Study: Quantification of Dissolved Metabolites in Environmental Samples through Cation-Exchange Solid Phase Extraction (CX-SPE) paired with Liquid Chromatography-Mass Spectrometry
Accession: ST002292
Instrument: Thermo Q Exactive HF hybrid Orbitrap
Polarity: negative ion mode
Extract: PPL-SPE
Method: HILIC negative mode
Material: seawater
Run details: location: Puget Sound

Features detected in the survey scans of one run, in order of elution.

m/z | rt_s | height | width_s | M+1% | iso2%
169.834 | 335 | 5.8e4 | 34 | - | -
225.077 | 337 | 6.0e4 | 13 | - | -
397.151 | 337 | 3.9e4 | 14 | - | -
115.076 | 341 | 1.5e5 | 108 | - | -
61.017 | 341 | 1.1e5 | 9 | - | -
158.126 | 341 | 5.1e4 | 228 | - | -
181.051 | 342 | 5.2e4 | 46 | - | -
228.205 | 342 | 4.3e4 | 9 | - | -
158.072 | 345 | 9.0e4 | 9 | - | -
231.100 | 345 | 3.7e4 | 6 | - | -
217.084 | 345 | 3.7e4 | 15 | - | -
93.008 | 346 | 1.8e5 | 8 | - | -
172.062 | 346 | 1.7e5 | 16 | - | -
198.078 | 346 | 1.7e5 | 11 | - | -
116.024 | 346 | 1.7e5 | 5 | - | -
89.013 | 346 | 1.4e5 | 9 | - | -
202.073 | 346 | 1.4e5 | 6 | - | -
183.067 | 346 | 1.2e5 | 5 | - | -
174.078 | 346 | 1.1e5 | 15 | - | -
225.090 | 346 | 1.0e5 | 5 | - | -
210.078 | 346 | 1.0e5 | 5 | - | -
216.089 | 346 | 1.0e5 | 11 | - | -
119.024 | 346 | 1.0e5 | 5 | - | -
135.056 | 346 | 9.5e4 | 8 | - | -
204.089 | 346 | 8.5e4 | 14 | - | -
174.067 | 346 | 7.9e4 | 15 | - | -
108.039 | 346 | 6.8e4 | 9 | - | -
230.105 | 346 | 6.3e4 | 16 | - | -
115.029 | 346 | 6.2e4 | 8 | - | -
241.084 | 346 | 5.4e4 | 16 | - | -
226.073 | 346 | 5.1e4 | 20 | - | -
217.072 | 346 | 4.4e4 | 125 | - | -
254.104 | 346 | 4.3e4 | 26 | - | -
172.051 | 346 | 3.9e4 | 5 | - | -
146.046 | 346 | 3.7e4 | 9 | - | -
144.056 | 347 | 1.9e5 | 18 | - | -
135.067 | 347 | 1.9e5 | 6 | - | -
189.078 | 347 | 1.6e5 | 21 | - | -
173.083 | 347 | 1.6e5 | 9 | - | -
161.083 | 347 | 1.3e5 | 7 | - | -
123.067 | 347 | 1.3e5 | 6 | - | -
235.122 | 347 | 1.2e5 | 270 | - | -
188.094 | 347 | 8.4e4 | 9 | - | -
203.094 | 347 | 7.4e4 | 7 | - | -
211.074 | 347 | 5.7e4 | 12 | - | -
176.094 | 347 | 4.3e4 | 8 | - | -
172.070 | 347 | 4.2e4 | 26 | - | -
474.287 | 347 | 4.1e4 | 20 | - | -
164.057 | 347 | 4.1e4 | 48 | - | -
196.065 | 348 | 1.0e5 | 76 | - | -
211.062 | 351 | 4.8e4 | 63 | - | -
227.482 | 351 | 4.1e4 | 31 | - | -
115.050 | 351 | 4.0e4 | 16 | - | -
108.995 | 351 | 3.9e4 | 22 | - | -
237.089 | 352 | 6.1e4 | 14 | - | -
187.073 | 352 | 5.6e4 | 8 | - | -
251.105 | 352 | 4.8e4 | 71 | - | -
175.098 | 352 | 3.8e4 | 33 | - | -
196.074 | 352 | 3.7e4 | 15 | - | -
93.008 | 353 | 2.0e5 | 5 | - | -
61.027 | 353 | 6.5e4 | 25 | - | -
297.099 | 353 | 3.9e4 | 33 | - | -
181.051 | 353 | 3.7e4 | 17 | - | -
228.205 | 355 | 4.3e4 | 36 | - | -
168.030 | 355 | 4.0e4 | 21 | - | -
61.017 | 357 | 2.1e5 | 7 | - | -
61.036 | 357 | 6.2e4 | 26 | - | -
227.481 | 357 | 4.4e4 | 10 | - | -
97.028 | 357 | 3.8e4 | 19 | - | -
69.008 | 360 | 1.3e5 | 8 | - | -
76.987 | 360 | 7.7e4 | 22 | - | -
61.010 | 360 | 4.4e4 | 16 | - | -
122.035 | 361 | 2.5e5 | 9 | - | -
66.009 | 361 | 2.2e5 | 6 | - | -
123.067 | 361 | 1.2e5 | 7 | - | -
61.018 | 361 | 1.1e5 | 9 | - | -
160.062 | 361 | 8.6e4 | 6 | - | -
107.037 | 361 | 6.0e4 | 12 | - | -
201.113 | 361 | 3.8e4 | 30 | - | -
61.004 | 361 | 3.7e4 | 21 | - | -
74.961 | 361 | 3.7e4 | 9 | - | -
61.996 | 362 | 2.6e5 | 13 | - | -
258.922 | 362 | 6.2e4 | 91 | - | -
61.027 | 362 | 5.0e4 | 19 | - | -
159.030 | 362 | 4.8e4 | 63 | - | -
240.089 | 363 | 4.1e4 | 13 | - | -
226.181 | 363 | 3.7e4 | 15 | - | -
218.069 | 364 | 4.2e4 | 29 | - | -
138.055 | 366 | 3.9e4 | 29 | - | -
94.004 | 369 | 4.9e4 | 19 | - | -
94.963 | 369 | 4.8e4 | 43 | - | -
257.240 | 369 | 4.7e4 | 45 | - | -
227.478 | 370 | 4.3e4 | 10 | - | -
224.013 | 371 | 1.0e5 | 116 | - | -
297.154 | 371 | 8.9e4 | 191 | - | -
167.836 | 371 | 4.8e4 | 32 | - | -
116.934 | 372 | 1.4e5 | 122 | - | -
187.073 | 373 | 5.0e4 | 8 | - | -
122.035 | 374 | 2.3e5 | 8 | - | -
134.071 | 374 | 1.6e5 | 28 | - | -
121.040 | 374 | 1.4e5 | 35 | - | -
104.024 | 374 | 8.2e4 | 18 | - | -
84.019 | 374 | 7.4e4 | 12 | - | -
107.037 | 374 | 7.3e4 | 25 | - | -
205.073 | 374 | 5.0e4 | 30 | - | -
115.050 | 374 | 4.1e4 | 23 | - | -
183.004 | 374 | 3.7e4 | 25 | - | -
178.073 | 374 | 3.7e4 | 12 | - | -
187.081 | 374 | 3.6e4 | 10 | - | -
140.985 | 375 | 6.4e4 | 16 | - | -
141.066 | 375 | 3.8e4 | 10 | - | -
139.061 | 375 | 3.7e4 | 40 | - | -
112.998 | 377 | 8.4e4 | 18 | - | -
241.072 | 377 | 5.7e4 | 44 | - | -
122.035 | 378 | 2.1e5 | 11 | - | -
61.027 | 378 | 8.4e4 | 28 | - | -
218.069 | 378 | 6.0e4 | 5 | - | -
170.082 | 378 | 5.3e4 | 32 | - | -
240.089 | 378 | 4.8e4 | 8 | - | -
76.987 | 379 | 8.1e4 | 9 | - | -
76.003 | 379 | 5.8e4 | 28 | - | -
94.004 | 379 | 4.5e4 | 31 | - | -
97.003 | 379 | 4.3e4 | 20 | - | -
83.043 | 379 | 4.1e4 | 18 | - | -
115.014 | 379 | 3.9e4 | 26 | - | -
66.017 | 379 | 3.8e4 | 6 | - | -
211.912 | 380 | 3.7e4 | 18 | - | -
101.060 | 381 | 1.4e5 | 125 | - | -
227.481 | 382 | 4.3e4 | 24 | - | -
127.039 | 382 | 4.1e4 | 44 | - | -
204.089 | 383 | 7.6e4 | 22 | - | -
61.003 | 383 | 6.1e4 | 8 | - | -
146.055 | 383 | 5.4e4 | 39 | - | -
201.089 | 383 | 5.1e4 | 17 | - | -
147.056 | 383 | 4.7e4 | 52 | - | -
125.071 | 383 | 3.9e4 | 31 | - | -
187.073 | 384 | 4.9e4 | 15 | - | -
121.059 | 384 | 4.5e4 | 24 | - | -
198.954 | 384 | 4.2e4 | 59 | - | -
244.084 | 384 | 4.2e4 | 14 | - | -
117.055 | 385 | 6.9e4 | 43 | - | -
212.134 | 385 | 5.1e4 | 65 | - | -
127.075 | 385 | 4.1e4 | 19 | - | -
117.045 | 385 | 6.9e4 | 12 | - | -
84.027 | 385 | 6.7e4 | 11 | - | -
178.062 | 385 | 5.1e4 | 59 | - | -
147.030 | 385 | 4.8e4 | 25 | - | -
267.100 | 385 | 4.8e4 | 6 | - | -
176.094 | 385 | 4.0e4 | 6 | - | -
94.997 | 386 | 5.1e4 | 47 | - | -
211.098 | 386 | 3.8e4 | 45 | - | -
68.024 | 386 | 3.8e4 | 16 | - | -
124.039 | 386 | 3.6e4 | 33 | - | -
386.183 | 387 | 4.1e4 | 84 | - | -
231.088 | 388 | 4.2e4 | 11 | - | -
61.017 | 389 | 2.2e5 | 8 | - | -
420.171 | 390 | 6.1e4 | 51 | - | -
185.154 | 390 | 4.6e4 | 62 | - | -
154.061 | 391 | 3.9e4 | 19 | - | -
196.074 | 391 | 3.7e4 | 28 | - | -
108.995 | 392 | 3.9e4 | 53 | - | -
366.036 | 392 | 3.8e4 | 14 | - | -
148.952 | 393 | 1.7e5 | 361 | - | -
229.084 | 393 | 5.9e4 | 27 | - | -
251.105 | 393 | 5.2e4 | 15 | - | -
252.101 | 393 | 5.1e4 | 27 | - | -
378.146 | 393 | 4.9e4 | 24 | - | -
211.073 | 393 | 4.9e4 | 15 | - | -
233.924 | 393 | 4.5e4 | 18 | - | -
176.094 | 393 | 3.8e4 | 9 | - | -
239.140 | 394 | 1.3e5 | 115 | - | -
167.053 | 394 | 1.1e5 | 45 | - | -
119.034 | 394 | 9.1e4 | 29 | - | -
61.027 | 394 | 7.0e4 | 18 | - | -
212.017 | 394 | 6.5e4 | 104 | - | -
346.872 | 394 | 4.1e4 | 19 | - | -
96.969 | 394 | 3.7e4 | 13 | - | -
157.011 | 395 | 4.4e4 | 22 | - | -
180.078 | 396 | 4.0e4 | 42 | - | -
189.089 | 396 | 3.8e4 | 16 | - | -
223.074 | 396 | 3.7e4 | 14 | - | -
132.867 | 397 | 9.8e4 | 98 | - | -
300.980 | 397 | 3.8e4 | 6 | - | -
156.066 | 398 | 6.0e4 | 110 | - | -
471.944 | 398 | 4.9e4 | 41 | - | -
232.084 | 398 | 4.1e4 | 117 | - | -
103.039 | 398 | 3.9e4 | 10 | - | -
351.146 | 398 | 3.8e4 | 99 | - | -
94.931 | 398 | 3.7e4 | 15 | - | -
61.017 | 399 | 1.4e5 | 6 | - | -
227.478 | 399 | 5.1e4 | 31 | - | -
151.039 | 399 | 4.9e4 | 27 | - | -
176.046 | 399 | 3.7e4 | 24 | - | -
108.056 | 401 | 1.8e5 | 14 | - | -
162.067 | 401 | 1.7e5 | 44 | - | -
146.046 | 401 | 7.6e4 | 7 | - | -
94.040 | 401 | 7.2e4 | 9 | - | -
149.083 | 401 | 4.2e4 | 12 | - | -
158.035 | 401 | 3.8e4 | 65 | - | -
228.205 | 401 | 3.6e4 | 19 | - | -
